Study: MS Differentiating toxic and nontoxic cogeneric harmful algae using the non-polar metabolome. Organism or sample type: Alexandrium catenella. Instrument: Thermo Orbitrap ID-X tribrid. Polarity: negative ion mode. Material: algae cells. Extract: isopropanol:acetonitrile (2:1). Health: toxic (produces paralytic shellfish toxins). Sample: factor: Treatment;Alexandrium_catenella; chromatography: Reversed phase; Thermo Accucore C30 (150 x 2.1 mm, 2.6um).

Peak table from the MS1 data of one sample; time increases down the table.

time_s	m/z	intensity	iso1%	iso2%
70	269.130	4.2e5	19	-
70	293.180	2.0e5	-	-
70	239.129	1.6e5	-	-
70	267.114	7.6e4	-	-
70	1052.711	1.1e5	50	-
71	1097.713	2.8e5	73	31
71	309.153	1.2e5	-	-
72	545.163	1.6e5	27	-
72	1051.707	1.6e5	-	-
72	249.150	1.4e5	-	-
72	275.166	8.3e4	-	-
73	785.322	2.0e5	43	-
73	263.166	1.5e5	22	-
73	448.175	7.2e4	37	-
74	707.305	3.8e5	35	31
74	831.312	1.3e5	44	-
74	1115.715	7.3e4	-	-
75	671.328	1.9e5	38	-
75	313.239	1.0e5	-	-
75	477.175	9.4e4	-	-
75	1070.702	7.2e4	-	-
75	709.321	3.6e5	-	-
75	723.375	2.1e5	46	-
75	1068.706	1.5e5	-	-
75	1116.709	1.5e5	30	-
75	700.161	1.4e5	-	-
75	360.275	1.1e5	-	-
75	379.195	7.8e4	-	-
76	674.347	8.6e4	-	-
77	551.255	1.0e5	-	-
78	200.859	1.3e5	-	-
78	759.216	1.1e5	-	-
78	557.263	9.4e4	-	-
79	673.344	2.2e5	-	-
79	518.968	1.4e5	-	-
79	711.318	1.1e5	57	-
79	971.505	1.1e5	53	-
79	293.140	8.7e4	-	-
79	939.499	8.7e4	-	-
79	481.013	7.0e4	-	-
79	787.337	2.8e5	43	-
79	710.324	1.5e5	-	-
79	504.319	8.4e4	-	-
79	231.932	8.0e4	-	-
79	1063.752	7.2e4	-	-
80	833.328	1.5e5	56	-
80	849.308	7.3e4	-	-
80	775.431	1.3e5	42	-
80	554.333	9.4e4	-	-
81	670.117	8.7e4	-	-
82	807.436	3.8e5	36	-
82	893.400	7.5e4	-	-
82	413.182	7.2e4	-	-
82	987.524	1.7e5	-	-
82	671.263	1.2e5	-	-
82	1067.571	7.4e4	-	-
83	833.403	1.7e5	-	-
83	373.202	1.5e5	-	-
83	180.989	8.8e4	-	-
83	493.227	8.2e4	-	-
84	415.001	7.5e4	-	-
84	527.254	4.3e5	28	-
84	572.271	4.3e5	35	-
84	834.406	1.1e5	-	-
84	627.211	9.5e4	-	-
85	817.386	9.7e4	-	-
85	1065.565	2.5e5	70	-
85	623.256	1.3e5	-	-
85	835.467	9.9e4	71	-
85	819.457	9.9e4	40	-
86	277.145	3.9e5	21	-
86	1052.711	1.9e5	-	-
86	805.326	1.2e5	-	-
86	652.297	8.5e4	49	-
86	785.452	8.2e4	-	-
86	1055.536	7.8e4	-	-
86	1019.559	7.1e4	49	-
86	368.999	7.1e4	-	-
87	645.343	2.4e5	53	-
87	1016.617	1.7e5	78	-
87	548.254	1.4e5	-	-
87	279.164	1.3e5	-	-
87	667.264	1.1e5	-	-
87	1363.883	7.7e4	-	-
87	323.168	1.3e5	-	-
87	1087.684	8.3e4	56	85
87	635.214	7.8e4	-	-
88	1051.707	3.3e5	-	-
88	1053.705	1.1e5	84	-
89	671.274	3.3e5	-	-
89	1100.714	1.5e5	37	-
89	671.163	1.0e5	-	-
89	581.352	9.1e4	-	-
89	558.327	9.0e4	-	-
89	824.471	8.0e4	-	-
89	415.318	1.4e5	-	-
89	548.273	1.0e5	-	-
89	574.286	7.9e4	-	-
89	551.195	7.8e4	-	-
89	194.989	7.5e4	-	-
